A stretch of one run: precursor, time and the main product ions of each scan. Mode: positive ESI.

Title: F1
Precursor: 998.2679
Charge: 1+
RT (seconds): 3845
|| Mass || Abundance % ||
|| 171.0499 || 2 ||
|| 223.0617 || 5 ||
|| 237.0780 || 100 ||
|| 238.0786 || 20 ||
|| 239.0746 || 18 ||
|| 280.2760 || 2 ||
|| 311.0972 || 6 ||
|| 313.8279 || 2 ||
|| 446.4937 || 2 ||
|| 546.5300 || 2 ||
|| 618.9634 || 2 ||
|| 632.6671 || 2 ||
|| 670.4090 || 3 ||
|| 738.8628 || 2 ||
|| 866.8202 || 2 ||
|| 960.3335 || 2 ||
//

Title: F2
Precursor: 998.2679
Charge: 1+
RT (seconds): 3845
|| Mass || Abundance % ||
|| 207.0348 || 6 ||
|| 237.0486 || 100 ||
|| 238.0128 || 30 ||
|| 239.0386 || 16 ||
|| 266.9955 || 5 ||
|| 280.9751 || 6 ||
|| 282.0814 || 3 ||
|| 283.0756 || 5 ||
|| 311.1949 || 12 ||
|| 312.1769 || 7 ||
|| 313.1575 || 7 ||
|| 341.0077 || 3 ||
|| 342.1605 || 3 ||
|| 355.0977 || 6 ||
|| 356.1195 || 5 ||
|| 357.2289 || 3 ||
|| 371.1334 || 7 ||
|| 372.1275 || 6 ||
|| 385.0686 || 6 ||
|| 429.1805 || 4 ||
|| 430.1871 || 4 ||
|| 431.0762 || 4 ||
|| 445.2154 || 4 ||
|| 446.2512 || 6 ||
|| 447.2519 || 9 ||
|| 459.2401 || 4 ||
|| 460.1072 || 5 ||
|| 461.2432 || 4 ||
|| 503.2243 || 3 ||
|| 504.1528 || 5 ||
|| 505.3198 || 4 ||
|| 521.3010 || 3 ||
|| 534.1975 || 4 ||
|| 607.0419 || 4 ||
|| 608.3574 || 5 ||
|| 609.2454 || 10 ||
//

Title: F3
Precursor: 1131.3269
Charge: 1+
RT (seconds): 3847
|| Mass || Abundance % ||
|| 250.9959 || 16 ||
|| 265.9989 || 8 ||
|| 266.9486 || 35 ||
|| 268.0072 || 9 ||
|| 269.1760 || 9 ||
|| 280.9790 || 44 ||
|| 281.9916 || 9 ||
|| 283.0728 || 22 ||
|| 324.9428 || 17 ||
|| 325.9459 || 9 ||
|| 341.0562 || 74 ||
|| 342.0601 || 28 ||
|| 342.9993 || 14 ||
|| 355.0840 || 100 ||
|| 356.0923 || 57 ||
|| 357.0406 || 35 ||
|| 371.1489 || 73 ||
|| 372.1913 || 35 ||
|| 373.0937 || 27 ||
|| 417.1849 || 11 ||
|| 429.1275 || 69 ||
|| 430.1581 || 24 ||
|| 431.1981 || 22 ||
|| 445.0815 || 61 ||
|| 446.2107 || 34 ||
|| 447.1243 || 15 ||
|| 491.1958 || 9 ||
|| 503.1523 || 14 ||
|| 504.2745 || 14 ||
|| 506.3040 || 10 ||
|| 519.1150 || 18 ||
|| 593.1173 || 9 ||
|| 668.8591 || 9 ||
|| 1097.0931 || 10 ||
|| 1114.0895 || 21 ||
|| 1115.1393 || 16 ||
//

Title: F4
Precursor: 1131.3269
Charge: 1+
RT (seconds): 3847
|| Mass || Abundance % ||
|| 251.0717 || 10 ||
|| 267.0636 || 46 ||
|| 267.9631 || 10 ||
|| 281.0770 || 49 ||
|| 325.0267 || 28 ||
|| 326.0790 || 16 ||
|| 341.0776 || 51 ||
|| 342.0701 || 30 ||
|| 343.0481 || 12 ||
|| 355.0649 || 100 ||
|| 356.0787 || 75 ||
|| 371.1801 || 83 ||
|| 372.1590 || 30 ||
|| 415.1337 || 9 ||
|| 429.1840 || 86 ||
|| 430.1506 || 66 ||
|| 432.2950 || 12 ||
|| 445.1903 || 89 ||
|| 446.2456 || 68 ||
|| 503.2129 || 9 ||
|| 504.1006 || 39 ||
|| 519.0494 || 17 ||
|| 520.2017 || 11 ||
|| 626.9247 || 11 ||
|| 656.9869 || 9 ||
|| 847.9054 || 10 ||
|| 858.7358 || 11 ||
|| 991.7174 || 12 ||
|| 1002.0690 || 11 ||
|| 1071.2562 || 27 ||
|| 1072.0342 || 9 ||
|| 1085.6932 || 10 ||
|| 1086.8258 || 15 ||
|| 1095.5283 || 16 ||
|| 1113.2574 || 88 ||
|| 1114.1512 || 32 ||
//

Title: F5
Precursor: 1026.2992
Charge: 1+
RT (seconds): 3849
|| Mass || Abundance % ||
|| 237.0311 || 14 ||
|| 281.0749 || 7 ||
|| 311.0881 || 7 ||
|| 351.3285 || 2 ||
|| 355.1777 || 4 ||
|| 371.0960 || 3 ||
|| 385.2201 || 2 ||
|| 550.4189 || 2 ||
|| 593.3024 || 2 ||
|| 681.0963 || 5 ||
|| 755.2477 || 6 ||
|| 771.1234 || 2 ||
|| 779.7775 || 3 ||
|| 782.7766 || 3 ||
|| 836.8856 || 2 ||
|| 838.9851 || 5 ||
|| 857.8689 || 3 ||
|| 864.5834 || 5 ||
|| 963.5398 || 5 ||
|| 966.2015 || 3 ||
|| 968.9519 || 4 ||
|| 975.8832 || 5 ||
|| 977.3438 || 100 ||
|| 978.0460 || 4 ||
|| 981.3665 || 2 ||
|| 984.9075 || 2 ||
|| 1008.0709 || 12 ||
|| 1009.1494 || 5 ||
//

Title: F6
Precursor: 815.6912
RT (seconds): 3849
|| Mass || Abundance % ||
|| 183.9467 || 100 ||
|| 184.9529 || 14 ||
|| 186.0047 || 2 ||
|| 630.5552 || 7 ||
|| 755.7006 || 4 ||
|| 796.7343 || 7 ||
|| 797.8186 || 19 ||
//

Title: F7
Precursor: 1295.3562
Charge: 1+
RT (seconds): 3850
|| Mass || Abundance % ||
|| 275.0131 || 18 ||
|| 341.0225 || 24 ||
|| 355.1491 || 20 ||
|| 429.1182 || 36 ||
|| 463.0455 || 28 ||
|| 515.4431 || 28 ||
|| 535.4606 || 28 ||
|| 564.1816 || 19 ||
|| 572.7726 || 20 ||
|| 587.6958 || 24 ||
|| 595.1742 || 20 ||
|| 613.2979 || 23 ||
|| 782.7839 || 19 ||
|| 940.7302 || 33 ||
|| 961.5828 || 26 ||
|| 1033.7319 || 22 ||
|| 1038.3341 || 30 ||
|| 1042.2202 || 41 ||
|| 1084.1073 || 29 ||
|| 1091.7838 || 32 ||
|| 1093.1580 || 24 ||
|| 1135.0457 || 22 ||
|| 1172.2255 || 23 ||
|| 1194.5197 || 54 ||
|| 1196.1567 || 100 ||
|| 1208.2443 || 24 ||
|| 1222.1216 || 32 ||
|| 1236.0138 || 34 ||
|| 1236.9165 || 66 ||
|| 1238.1957 || 32 ||
|| 1250.5731 || 23 ||
|| 1253.7548 || 22 ||
|| 1260.6624 || 27 ||
|| 1261.4401 || 83 ||
|| 1266.5804 || 56 ||
|| 1277.8616 || 38 ||
//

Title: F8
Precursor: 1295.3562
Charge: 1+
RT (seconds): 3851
|| Mass || Abundance % ||
|| 281.0051 || 22 ||
|| 295.1414 || 22 ||
|| 349.0311 || 23 ||
|| 483.4408 || 20 ||
|| 507.1216 || 32 ||
|| 553.7174 || 18 ||
|| 564.1415 || 58 ||
|| 575.7189 || 19 ||
|| 578.2285 || 50 ||
|| 609.7328 || 23 ||
|| 673.3732 || 27 ||
|| 710.9718 || 22 ||
|| 728.3283 || 41 ||
|| 771.1438 || 36 ||
|| 838.1305 || 54 ||
|| 867.0353 || 28 ||
|| 885.9020 || 40 ||
|| 931.2437 || 19 ||
|| 932.9680 || 41 ||
|| 946.0084 || 30 ||
|| 952.9100 || 24 ||
|| 1042.6434 || 48 ||
|| 1047.8993 || 21 ||
|| 1052.5034 || 38 ||
|| 1097.0203 || 32 ||
|| 1153.0786 || 57 ||
|| 1179.9974 || 34 ||
|| 1206.5034 || 67 ||
|| 1210.4080 || 35 ||
|| 1233.2600 || 25 ||
|| 1236.4288 || 33 ||
|| 1238.3604 || 59 ||
|| 1251.9567 || 36 ||
|| 1260.4626 || 49 ||
|| 1266.5808 || 23 ||
|| 1277.1290 || 100 ||
//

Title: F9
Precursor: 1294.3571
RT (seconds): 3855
|| Mass || Abundance % ||
|| 341.0074 || 11 ||
|| 355.0880 || 23 ||
|| 385.0104 || 14 ||
|| 389.2135 || 11 ||
|| 429.1377 || 39 ||
|| 445.1731 || 10 ||
|| 475.0981 || 11 ||
|| 492.9843 || 15 ||
|| 562.9584 || 15 ||
|| 563.9508 || 25 ||
|| 576.8621 || 22 ||
|| 635.7134 || 15 ||
|| 638.3348 || 18 ||
|| 654.6038 || 12 ||
|| 675.4115 || 16 ||
|| 711.1665 || 21 ||
|| 772.8542 || 22 ||
|| 813.3065 || 19 ||
|| 822.7227 || 15 ||
|| 835.7933 || 23 ||
|| 839.6716 || 16 ||
|| 950.4243 || 19 ||
|| 959.5707 || 23 ||
|| 964.8875 || 15 ||
|| 1026.8180 || 33 ||
|| 1040.8560 || 19 ||
|| 1042.4277 || 18 ||
|| 1194.4865 || 25 ||
|| 1199.5713 || 29 ||
|| 1206.1464 || 12 ||
|| 1209.5045 || 35 ||
|| 1257.8633 || 11 ||
|| 1259.3994 || 24 ||
|| 1276.2377 || 37 ||
|| 1277.1130 || 100 ||
|| 1291.3256 || 12 ||
//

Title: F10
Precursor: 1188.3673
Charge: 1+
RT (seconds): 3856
|| Mass || Abundance % ||
|| 267.1204 || 12 ||
|| 281.0553 || 35 ||
|| 341.0952 || 77 ||
|| 355.1100 || 82 ||
|| 356.0375 || 34 ||
|| 371.0322 || 24 ||
|| 372.2468 || 16 ||
|| 416.1672 || 15 ||
|| 429.1536 || 65 ||
|| 430.1015 || 85 ||
|| 445.2536 || 13 ||
|| 446.1974 || 19 ||
|| 503.3126 || 31 ||
|| 504.1982 || 26 ||
|| 577.9103 || 17 ||
|| 626.6028 || 12 ||
|| 652.3040 || 19 ||
|| 661.6260 || 14 ||
|| 804.2621 || 13 ||
|| 825.9135 || 12 ||
|| 835.9915 || 24 ||
|| 838.8055 || 19 ||
|| 873.9397 || 14 ||
|| 875.1982 || 15 ||
|| 996.1521 || 13 ||
|| 1027.8646 || 18 ||
|| 1038.4220 || 14 ||
|| 1043.4866 || 15 ||
|| 1057.0875 || 22 ||
|| 1090.1296 || 23 ||
|| 1100.0043 || 25 ||
|| 1112.1683 || 100 ||
|| 1129.9962 || 16 ||
|| 1154.2994 || 15 ||
|| 1171.1310 || 38 ||
|| 1172.1021 || 17 ||
//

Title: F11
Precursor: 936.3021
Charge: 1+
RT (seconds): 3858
|| Mass || Abundance % ||
|| 207.0046 || 9 ||
|| 237.0675 || 100 ||
|| 281.0246 || 4 ||
|| 306.0393 || 4 ||
|| 311.0981 || 15 ||
|| 341.0847 || 5 ||
|| 355.0694 || 9 ||
|| 371.2152 || 8 ||
|| 385.2061 || 5 ||
|| 429.1831 || 5 ||
|| 445.1317 || 6 ||
|| 459.2097 || 6 ||
|| 519.2372 || 3 ||
|| 533.1777 || 5 ||
|| 607.2782 || 5 ||
|| 681.3495 || 3 ||
|| 683.4128 || 3 ||
|| 755.2815 || 3 ||
|| 829.3406 || 2 ||
|| 917.8721 || 5 ||
|| 918.8059 || 4 ||
//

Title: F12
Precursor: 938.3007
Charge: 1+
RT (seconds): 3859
|| Mass || Abundance % ||
|| 160.0154 || 6 ||
|| 176.8066 || 5 ||
|| 223.0625 || 8 ||
|| 237.0777 || 100 ||
|| 238.0782 || 22 ||
|| 239.0748 || 15 ||
|| 487.7601 || 4 ||
|| 488.4183 || 5 ||
|| 512.0358 || 5 ||
|| 567.0400 || 5 ||
|| 573.4108 || 5 ||
|| 593.7141 || 6 ||
|| 696.2371 || 6 ||
|| 720.1312 || 5 ||
|| 841.9160 || 6 ||
//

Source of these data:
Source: Mus musculus
Mass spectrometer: LTQ Orbitrap Velos Pro
Material: lung
Method: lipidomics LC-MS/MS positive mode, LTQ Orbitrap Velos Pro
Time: 2 days
Study: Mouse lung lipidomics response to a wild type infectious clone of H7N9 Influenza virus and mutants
